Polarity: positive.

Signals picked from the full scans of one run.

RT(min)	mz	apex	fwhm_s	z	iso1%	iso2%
11.15	128.964	2.7e1	7	-	-	-
11.19	158.004	3.2e1	4	-	-	-
11.19	101.069	1.8e1	4	-	-	-
11.19	274.870	1.2e1	3	-	-	-
11.20	159.968	1.7e1	5	-	-	-
11.20	102.030	1.2e1	6	-	-	-
11.21	145.953	1.8e1	9	-	-	-
11.21	243.908	1.6e1	6	-	-	-
11.21	169.967	9.1e0	7	-	-	-
11.23	126.987	5.1e0	6	-	-	-
11.24	140.953	1.0e1	9	-	-	-
11.24	149.946	7.4e0	2	-	-	-
11.25	114.016	8.1e0	8	-	-	-
11.26	102.509	4.5e0	7	-	-	-
11.26	130.970	4.4e1	3	-	-	-
11.27	165.982	1.4e1	3	-	-	-
11.29	184.992	7.9e1	4	-	-	-
11.30	286.913	9.1e0	6	-	-	-
11.30	173.004	8.5e0	6	-	-	-
11.30	275.879	5.1e0	3	-	-	-
11.31	130.973	4.1e1	5	-	-	-
11.31	101.070	2.4e1	4	-	-	-
11.31	128.959	1.7e1	4	-	-	-
11.32	149.967	1.4e1	4	-	-	-
11.32	100.013	1.3e1	8	-	-	-
11.32	125.988	9.3e0	4	-	-	-
11.33	184.985	6.0e1	3	-	-	-
11.33	112.520	2.5e1	6	-	-	-
11.35	313.242	9.1e0	4	-	-	-
11.36	142.963	1.2e1	3	-	-	-
11.36	166.973	5.1e0	4	-	-	-
11.36	101.499	3.0e0	4	-	-	-
11.37	256.923	8.5e0	6	-	-	-
11.37	125.960	6.1e0	5	-	-	-
11.37	139.992	2.5e1	3	-	-	-
11.37	102.011	6.8e0	3	-	-	-
11.38	110.018	6.3e1	12	-	-	-
11.38	113.967	3.8e1	12	-	-	-
11.38	353.229	5.1e0	3	-	-	-
11.40	184.990	8.4e1	12	-	-	-
11.40	478.326	2.1e1	5	-	-	-
11.40	144.991	1.1e1	7	-	-	-
11.40	114.974	7.1e0	2	-	-	-
11.41	522.255	7.6e0	3	-	-	-
11.42	182.979	4.7e1	7	-	-	-
11.42	284.907	1.4e1	4	-	-	-
11.43	101.008	4.2e0	5	-	-	-
11.45	115.966	1.1e1	3	-	-	-
11.46	110.020	6.5e1	2	-	-	-
11.46	258.890	1.9e1	3	-	-	-
11.46	401.301	6.3e0	4	-	-	-
11.47	111.522	4.6e1	13	-	-	-
11.47	169.983	1.4e1	6	-	-	-
11.48	143.968	4.0e1	6	-	-	-
11.48	154.984	2.7e1	5	-	-	-
11.49	207.011	6.1e0	4	-	-	-
11.49	187.950	5.2e0	5	-	-	-
11.50	149.969	9.8e0	5	-	-	-
11.51	195.989	1.3e1	4	-	-	-
11.51	111.716	5.1e0	6	-	-	-
11.53	112.520	2.7e1	6	-	-	-
11.54	114.969	6.1e0	6	-	-	-
11.56	140.955	1.4e1	3	-	-	-
11.57	110.023	6.6e1	4	-	-	-
11.57	128.956	2.4e1	3	-	-	-
11.58	158.012	2.1e1	4	-	-	-
11.58	391.271	4.1e0	6	-	-	-
11.59	111.521	3.9e1	5	-	-	-
11.59	184.994	8.8e1	4	-	-	-
11.59	154.980	3.1e1	5	-	-	-
11.59	159.974	1.4e1	4	-	-	-
11.59	149.955	1.2e1	5	-	-	-
11.59	130.000	8.1e0	5	-	-	-
11.60	113.518	3.0e0	4	-	-	-
11.63	139.986	3.1e1	6	-	-	-
11.63	115.966	1.4e1	7	-	-	-
11.63	144.986	1.2e1	5	-	-	-
11.63	148.986	6.5e0	4	-	-	-
11.64	130.016	9.1e0	4	-	-	-
11.64	459.807	3.0e0	5	-	-	-
11.65	110.020	6.4e1	14	-	-	-
11.65	100.012	1.2e1	3	-	-	-
11.65	129.044	8.1e0	5	-	-	-
11.66	125.965	1.4e1	5	-	-	-
11.66	147.974	1.1e1	4	-	-	-
11.66	154.008	6.1e0	5	-	-	-
11.68	245.880	7.7e0	4	-	-	-
11.68	101.042	7.5e0	5	-	-	-
11.68	183.991	3.0e0	5	-	-	-
11.69	140.955	1.8e1	6	-	-	-
11.70	160.969	6.1e0	7	-	-	-
11.70	141.960	7.7e1	5	-	-	-
11.70	100.511	5.2e1	30	-	-	-
11.70	112.518	3.0e1	5	-	-	-
11.70	113.018	2.8e1	10	-	-	-
11.71	145.965	1.7e1	6	-	-	-
11.73	101.513	6.1e0	4	-	-	-
11.73	705.536	3.9e0	4	-	-	-
11.74	111.525	4.8e1	10	-	-	-
11.74	110.528	1.4e1	5	-	-	-
11.75	113.968	3.2e1	6	-	-	-
11.75	143.969	4.2e1	8	-	-	-
11.75	165.987	2.5e1	3	-	-	-
11.75	101.068	2.0e1	5	-	-	-
11.75	109.016	6.0e0	3	-	-	-
11.76	114.028	8.1e0	6	-	-	-
11.77	113.015	3.1e1	5	-	-	-
11.77	151.999	7.0e0	3	-	-	-
11.78	130.973	2.9e1	3	-	-	-
11.78	114.023	7.3e0	5	-	-	-
11.79	128.942	1.1e1	4	-	-	-
11.81	114.974	6.1e0	5	-	-	-
11.83	172.980	2.0e1	10	-	-	-
11.84	137.963	9.6e0	5	-	-	-
11.84	109.017	6.1e0	5	-	-	-
11.85	130.013	1.2e1	5	-	-	-
11.86	241.899	2.9e1	4	-	-	-
11.86	142.992	1.1e1	7	-	-	-
11.86	119.075	3.0e0	4	-	-	-
11.87	186.970	9.5e1	9	-	-	-
11.87	128.951	1.6e1	4	-	-	-
11.88	402.287	2.4e1	4	-	-	-
11.89	223.996	5.1e1	6	-	-	-
11.89	111.521	4.6e1	9	-	-	-
11.89	102.035	1.2e1	3	-	-	-
11.90	125.965	1.4e1	5	-	-	-
11.91	113.970	2.7e1	4	-	-	-
11.92	141.962	7.9e1	6	-	-	-
11.92	113.967	3.2e1	12	-	-	-
11.92	225.010	8.1e0	5	-	-	-
11.92	410.394	5.1e0	5	-	-	-
11.94	128.965	1.7e1	6	-	-	-
11.94	137.968	7.1e0	5	-	-	-
11.95	241.888	3.2e1	3	-	-	-
11.96	112.518	2.9e1	10	-	-	-
11.97	100.512	4.2e1	5	-	-	-
11.97	503.337	1.2e1	3	-	-	-
11.97	101.007	5.1e0	7	-	-	-
11.99	158.005	2.4e1	4	-	-	-
12.00	102.516	1.2e1	4	-	-	-
12.00	236.974	4.8e0	4	-	-	-
12.01	138.968	6.4e0	4	-	-	-
12.02	172.966	1.3e1	3	-	-	-
12.02	183.993	9.4e0	5	-	-	-
12.02	166.979	8.1e0	4	-	-	-
12.02	181.985	6.4e0	4	-	-	-
12.02	176.964	6.1e0	6	-	-	-
12.02	180.976	5.1e0	5	-	-	-
12.02	112.951	4.1e0	4	-	-	-
12.03	109.521	9.1e0	4	-	-	-
12.04	139.987	3.5e1	13	-	-	-
12.04	112.524	2.9e1	5	-	-	-
12.04	137.979	9.8e0	5	-	-	-
12.05	277.182	1.6e1	4	-	-	-
12.06	182.976	7.9e1	8	-	-	-
12.06	393.324	1.1e1	5	-	-	-
12.07	130.973	2.9e1	4	-	-	-
12.07	446.317	2.4e1	6	-	-	-
12.08	111.523	5.8e1	15	-	-	-
12.08	415.305	4.9e1	3	-	-	-
12.08	397.373	5.1e0	4	-	-	-
12.08	445.323	8.2e1	10	-	-	-
12.08	147.000	5.3e0	8	-	-	-
12.08	267.908	4.1e0	5	-	-	-
12.09	140.948	1.9e1	4	-	-	-
12.09	306.867	9.1e0	4	-	-	-
12.09	108.032	5.1e0	4	-	-	-
12.10	402.290	3.4e1	6	-	-	-
12.11	313.240	8.6e1	10	-	-	-
12.11	137.969	8.8e0	3	-	-	-
12.11	137.078	5.1e0	6	-	-	-
12.12	153.975	1.6e1	7	-	-	-
12.13	157.047	7.8e0	4	-	-	-
12.13	327.251	4.5e1	5	-	-	-
12.13	145.953	2.0e1	5	-	-	-
12.13	102.515	8.4e0	4	-	-	-
12.14	100.514	4.6e1	4	-	-	-
12.14	158.013	1.9e1	5	-	-	-
12.14	147.965	1.0e1	4	-	-	-
12.14	511.383	5.1e0	4	-	-	-
12.15	415.298	4.9e1	4	1	33	-
12.15	113.021	3.0e1	11	-	-	-
12.16	125.963	1.1e1	5	-	-	-
12.17	100.015	1.5e1	5	-	-	-
12.18	154.959	1.9e1	6	-	-	-
12.18	102.018	1.2e1	4	-	-	-
12.18	155.979	1.1e1	3	-	-	-
12.18	142.977	1.0e1	3	-	-	-
12.19	445.318	8.2e1	5	1	34	-
12.19	110.020	7.2e1	41	-	-	-
12.19	139.020	1.1e1	4	-	-	-
12.19	124.975	9.1e0	4	-	-	-
12.19	412.326	3.0e0	4	-	-	-
12.20	186.975	9.4e1	4	-	-	-
12.20	143.963	4.9e1	4	-	-	-
12.21	113.969	3.0e1	6	-	-	-
12.21	195.995	3.0e1	4	-	-	-
12.22	141.963	7.0e1	9	-	-	-
12.23	100.513	3.7e1	5	-	-	-
12.23	110.522	1.4e1	2	-	-	-
12.23	350.265	4.1e0	4	-	-	-
12.24	128.949	1.2e1	6	-	-	-
12.24	371.298	4.4e1	6	-	-	-
12.24	112.518	3.2e1	5	-	-	-
12.24	126.978	1.2e1	2	-	-	-
12.26	415.317	3.6e1	6	-	-	-
12.26	114.016	1.1e1	4	-	-	-
12.26	146.980	9.2e0	4	-	-	-
12.29	223.992	7.3e1	6	-	-	-
12.29	166.981	1.8e1	6	-	-	-
12.29	142.982	1.7e1	7	-	-	-
12.29	119.011	1.1e1	4	-	-	-
12.30	459.347	1.8e1	2	-	-	-
12.30	503.334	4.1e0	4	-	-	-
12.31	124.954	9.3e0	3	-	-	-
12.32	158.964	9.0e1	7	-	-	-
12.32	143.957	4.1e1	9	-	-	-
12.34	576.528	4.5e0	4	-	-	-
12.35	201.005	1.5e1	6	-	-	-
12.35	111.522	6.0e1	26	-	-	-
12.35	100.510	4.6e1	20	-	-	-
12.36	151.979	1.5e1	7	-	-	-
12.37	119.007	5.6e0	7	-	-	-
12.38	203.021	4.1e0	5	-	-	-
12.39	125.986	8.6e0	4	-	-	-
12.40	280.895	5.1e0	6	-	-	-
12.41	284.913	2.0e1	4	-	-	-
12.41	100.020	1.4e1	4	-	-	-
12.41	223.990	7.2e1	3	-	-	-
12.41	128.950	1.5e1	8	-	-	-
12.41	780.556	4.1e0	3	-	-	-
12.42	112.518	3.3e1	10	-	-	-
12.44	143.962	5.5e1	5	-	-	-
12.44	140.994	3.2e1	7	-	-	-
12.44	167.991	6.1e0	4	-	-	-
12.45	144.986	1.6e1	7	-	-	-
12.45	102.508	7.1e0	3	-	-	-
12.46	166.999	9.0e0	3	-	-	-
12.46	112.076	4.1e0	4	-	-	-
12.46	182.974	9.8e1	2	-	-	-
12.46	152.988	8.1e0	4	-	-	-
12.49	154.974	6.1e1	3	-	-	-
12.49	101.506	1.0e1	3	-	-	-
12.50	113.971	1.8e1	4	-	-	-
12.50	142.984	9.8e0	4	-	-	-
12.52	301.136	1.7e1	7	-	-	-
12.52	114.023	1.3e1	5	-	-	-
12.52	112.517	3.5e1	3	-	-	-
12.52	561.379	2.2e1	4	-	-	-
12.53	108.020	1.2e1	16	-	-	-
12.54	110.021	7.2e1	21	-	-	-
12.54	139.990	3.7e1	3	-	-	-
12.54	117.960	6.1e0	5	-	-	-
12.56	429.360	1.3e1	4	-	-	-
12.56	115.969	1.2e1	5	-	-	-
12.57	139.026	9.9e0	4	-	-	-
12.57	102.081	3.8e0	4	-	-	-
12.57	154.971	5.4e1	4	-	-	-
12.57	130.972	2.1e1	6	-	-	-
12.57	286.895	1.1e1	7	-	-	-
12.60	139.994	4.3e1	8	-	-	-
12.60	172.975	1.8e1	4	-	-	-
12.60	126.971	1.6e1	3	-	-	-
12.61	473.364	3.6e1	4	-	-	-
12.61	101.075	3.1e1	12	-	-	-
12.61	187.993	6.1e0	5	-	-	-
12.63	111.475	4.1e0	4	-	-	-
12.64	100.012	1.7e1	9	-	-	-
12.65	112.522	3.5e1	7	-	-	-
12.65	149.957	1.7e1	7	-	-	-
12.65	169.979	8.1e0	4	-	-	-
12.66	155.994	8.8e0	4	-	-	-
12.66	108.976	7.1e0	4	-	-	-
12.67	195.998	4.1e1	3	-	-	-
12.67	158.000	2.0e1	7	-	-	-
12.67	111.635	5.1e0	7	-	-	-
12.68	223.995	8.9e1	5	-	-	-
12.68	178.992	1.0e1	5	-	-	-
12.69	340.366	8.1e0	6	-	-	-
12.70	108.028	1.1e1	3	-	-	-
12.71	143.963	6.4e1	13	-	-	-
12.71	113.014	2.9e1	4	-	-	-
12.73	517.377	2.4e1	4	-	-	-
12.73	158.003	1.8e1	4	-	-	-
12.73	130.015	7.1e0	5	-	-	-
12.74	172.988	1.7e1	6	-	-	-
12.74	128.956	1.3e1	9	-	-	-
12.76	141.966	8.9e1	9	-	-	-
12.76	258.896	9.1e0	4	-	-	-
12.76	176.976	4.1e0	6	-	-	-
12.78	113.019	3.9e1	15	-	-	-
12.78	115.961	1.4e1	5	-	-	-
12.78	125.967	1.4e1	3	-	-	-
12.79	156.999	1.6e1	5	-	-	-
12.79	172.984	1.4e1	3	-	-	-
12.79	187.986	1.1e1	5	-	-	-
12.80	126.977	1.2e1	3	-	-	-
12.80	188.979	9.1e0	10	-	-	-
12.81	165.988	4.3e1	8	-	-	-
12.81	158.005	1.3e1	5	-	-	-
12.81	147.043	4.1e0	3	-	-	-
12.82	108.027	1.5e1	4	-	-	-
12.83	143.962	4.7e1	5	-	-	-
12.83	113.965	2.5e1	7	-	-	-
12.84	141.002	3.6e1	3	-	-	-
12.84	186.974	8.3e1	5	-	-	-
12.84	154.973	7.2e1	14	-	-	-
12.85	100.015	2.0e1	7	-	-	-
12.87	186.984	8.4e1	4	-	-	-
12.87	258.885	8.7e0	6	-	-	-
12.88	158.966	7.9e1	12	-	-	-
12.88	100.511	5.4e1	9	-	-	-
12.89	101.073	2.5e1	5	-	-	-
12.90	363.290	1.1e1	4	-	-	-
12.90	110.021	7.5e1	18	-	-	-
12.92	112.517	3.8e1	5	-	-	-
12.92	241.887	2.6e1	5	-	-	-
12.93	119.016	1.3e1	4	-	-	-
12.93	102.508	5.1e0	7	-	-	-
12.94	139.024	1.3e1	13	-	-	-
12.94	130.011	6.3e0	4	-	-	-
12.95	165.990	4.2e1	11	-	-	-
12.95	102.033	7.1e0	4	-	-	-
12.95	141.963	7.5e1	6	-	-	-
12.95	113.969	2.9e1	4	-	-	-
12.96	124.964	1.5e1	3	-	-	-
12.96	517.366	1.0e1	2	-	-	-
12.97	144.984	2.1e1	4	-	-	-
12.98	125.970	2.1e1	5	-	-	-
12.98	157.035	9.5e0	6	-	-	-
12.99	137.989	6.1e0	6	-	-	-
13.00	102.044	9.1e0	4	-	-	-
13.01	112.522	4.3e1	16	-	-	-
13.01	113.019	3.9e1	20	-	-	-
13.01	155.981	1.4e1	5	-	-	-
13.01	139.993	4.6e1	4	-	-	-
13.01	137.958	1.6e1	3	-	-	-
13.02	143.963	5.6e1	4	-	-	-
13.04	186.977	8.1e1	4	-	-	-
13.04	119.007	1.3e1	4	-	-	-
13.06	125.966	1.5e1	6	-	-	-
13.07	113.521	8.1e0	6	-	-	-
13.08	224.985	2.3e1	3	-	-	-
13.08	291.900	1.3e1	3	-	-	-
13.09	101.066	2.6e1	6	-	-	-
13.10	128.959	1.2e1	4	-	-	-
13.10	363.345	8.1e0	4	-	-	-
13.11	111.524	7.2e1	30	-	-	-
13.12	110.020	6.9e1	13	-	-	-
13.12	151.983	1.3e1	6	-	-	-
13.12	108.024	1.5e1	12	-	-	-
13.13	115.965	1.8e1	4	-	-	-
13.13	526.499	7.1e0	5	-	-	-
13.14	154.970	6.9e1	3	-	-	-
13.14	145.960	3.6e1	6	-	-	-
13.14	297.235	7.1e0	3	-	-	-
13.15	139.991	4.6e1	4	-	-	-
13.15	125.973	1.7e1	5	-	-	-
13.17	158.968	6.9e1	3	-	-	-
13.17	125.962	1.4e1	3	-	-	-
13.17	102.029	9.8e0	5	-	-	-
13.17	167.994	6.1e0	4	-	-	-
13.19	113.966	1.8e1	4	-	-	-
13.19	126.973	1.6e1	4	-	-	-
13.20	140.998	5.6e1	7	-	-	-
13.20	112.516	3.2e1	7	-	-	-
13.21	243.894	2.5e1	4	-	-	-
13.21	108.968	1.1e1	4	-	-	-
13.23	100.006	1.4e1	3	-	-	-
13.23	100.512	6.1e1	26	-	-	-
13.23	111.520	5.9e1	3	-	-	-
13.24	153.967	2.1e1	7	-	-	-
13.25	112.524	4.1e1	6	-	-	-
13.26	139.993	4.9e1	4	-	-	-
13.28	158.964	5.8e1	4	-	-	-
13.28	151.960	1.7e1	4	-	-	-
13.28	113.971	1.6e1	6	-	-	-
13.28	286.897	1.5e1	3	-	-	-
13.28	150.007	1.2e1	6	-	-	-
13.29	429.322	1.0e1	3	-	-	-
13.30	125.974	1.6e1	4	-	-	-
13.30	110.525	1.2e1	6	-	-	-
13.31	110.020	6.6e1	15	-	-	-
13.32	143.963	6.7e1	12	-	-	-
13.33	113.016	4.4e1	18	-	-	-
13.33	145.954	2.9e1	7	-	-	-
13.34	101.071	3.8e1	4	-	-	-
13.34	113.961	2.3e1	4	-	-	-
13.34	108.022	1.4e1	4	-	-	-
13.34	112.111	1.0e1	6	-	-	-
13.37	101.004	1.2e1	4	-	-	-
13.38	139.992	5.7e1	6	-	-	-
13.38	101.075	3.0e1	7	-	-	-
13.38	100.018	1.7e1	6	-	-	-
13.38	109.517	5.1e0	8	-	-	-
13.39	126.970	8.3e0	4	-	-	-
13.40	249.047	6.1e0	4	-	-	-
13.41	125.978	1.4e1	4	-	-	-
13.42	111.523	6.6e1	4	-	-	-
13.42	101.070	2.9e1	5	-	-	-
